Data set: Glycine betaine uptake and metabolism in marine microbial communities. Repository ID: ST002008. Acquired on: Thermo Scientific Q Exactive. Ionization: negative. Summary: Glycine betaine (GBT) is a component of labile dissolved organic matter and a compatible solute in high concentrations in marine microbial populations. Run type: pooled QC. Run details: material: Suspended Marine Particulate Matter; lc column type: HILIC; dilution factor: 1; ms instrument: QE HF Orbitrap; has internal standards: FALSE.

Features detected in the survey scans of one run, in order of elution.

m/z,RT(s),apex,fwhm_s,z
60.8696,293,8.1e5,6,-
82.0285,294,7.4e5,5,-
121.0508,294,7.4e5,8,-
68.0129,294,6.7e5,4,-
134.0349,294,6.3e5,9,-
186.0778,294,6.2e5,9,-
148.0506,294,6.2e5,13,-
159.0667,294,6.1e5,16,-
133.0509,294,6.1e5,8,-
110.0347,294,6.0e5,7,-
150.0662,294,5.9e5,12,-
147.0666,294,5.0e5,14,-
198.0777,294,4.3e5,9,-
162.0664,294,4.2e5,9,-
138.0662,294,3.7e5,15,-
175.0618,294,3.5e5,13,-
162.0776,294,3.2e5,12,-
95.0238,294,3.1e5,8,-
108.0191,294,3.1e5,4,-
189.0773,294,2.9e5,20,-
96.0555,294,2.8e5,9,-
172.0620,294,2.8e5,9,-
135.0666,294,2.8e5,10,-
121.0396,294,2.7e5,8,-
149.0459,294,2.7e5,6,-
202.0728,294,2.3e5,8,-
225.0890,294,2.3e5,8,-
213.0885,294,2.1e5,8,-
190.0728,294,2.1e5,8,-
108.0554,294,1.9e5,17,-
135.0554,294,1.6e5,7,-
239.1060,294,1.5e5,16,-
173.0823,295,2.9e5,7,-
123.9009,295,1.6e5,39,-
100.0391,295,1.4e5,22,-
325.1842,295,1.4e5,42,-
114.9350,295,8.0e5,8,-
92.0493,295,1.3e5,16,-
131.0352,296,7.3e5,9,-
171.0667,296,6.6e5,8,-
105.0446,296,6.4e5,17,-
118.0399,296,5.1e5,9,-
144.0557,296,3.8e5,9,-
146.0713,296,2.9e5,13,-
180.0895,296,2.7e5,22,-
161.0823,296,2.5e5,11,-
200.0936,296,2.3e5,8,-
122.9664,296,1.6e5,13,-
161.0460,296,1.1e5,8,-
93.9997,298,1.6e5,13,-
74.9895,299,2.7e5,15,-
188.9386,299,1.4e5,17,-
336.3272,299,9.6e4,10,-
61.0272,301,2.8e5,12,-
61.0046,302,1.6e5,7,-
87.0187,302,9.7e4,12,-
141.0005,302,9.6e4,18,-
239.1398,303,1.9e5,17,-
96.9686,304,1.1e5,14,-
114.9350,305,8.2e5,4,-
120.0555,305,7.3e5,4,-
172.9571,305,1.3e5,13,-
95.9789,306,2.4e5,49,-
79.9561,306,1.8e5,33,-
158.1258,308,1.1e5,8,-
281.2488,308,1.0e5,7,-
61.0094,309,1.8e5,9,-
102.0548,309,1.2e5,34,-
227.9384,310,2.6e5,6,-
213.0727,310,1.8e5,10,-
122.9664,310,1.1e5,8,-
148.0506,311,9.4e5,6,-
120.0555,311,9.0e5,5,-
163.0615,311,8.9e5,6,-
133.0508,311,8.9e5,6,-
111.0552,311,8.8e5,4,-
110.0347,311,8.5e5,7,-
134.0349,311,8.2e5,5,-
81.0445,311,7.8e5,4,-
123.0552,311,7.7e5,4,-
86.0235,311,7.7e5,5,-
157.0510,311,7.6e5,15,-
171.0668,311,7.6e5,7,-
150.0662,311,7.0e5,6,-
122.0348,311,6.6e5,6,-
99.0187,311,6.5e5,6,-
186.0778,311,6.5e5,5,-
124.0504,311,6.0e5,6,-
107.0239,311,5.3e5,6,-
95.0239,311,5.0e5,4,-
177.0772,311,4.8e5,6,-
118.0399,311,4.7e5,6,-
146.0713,311,4.2e5,8,-
114.0184,311,3.3e5,5,-
125.0345,311,3.2e5,8,-
60.9739,311,2.1e5,24,-
87.0075,311,2.0e5,19,-
72.0078,311,1.6e5,22,-
239.1064,311,1.2e5,11,-
84.0078,312,2.2e5,25,-
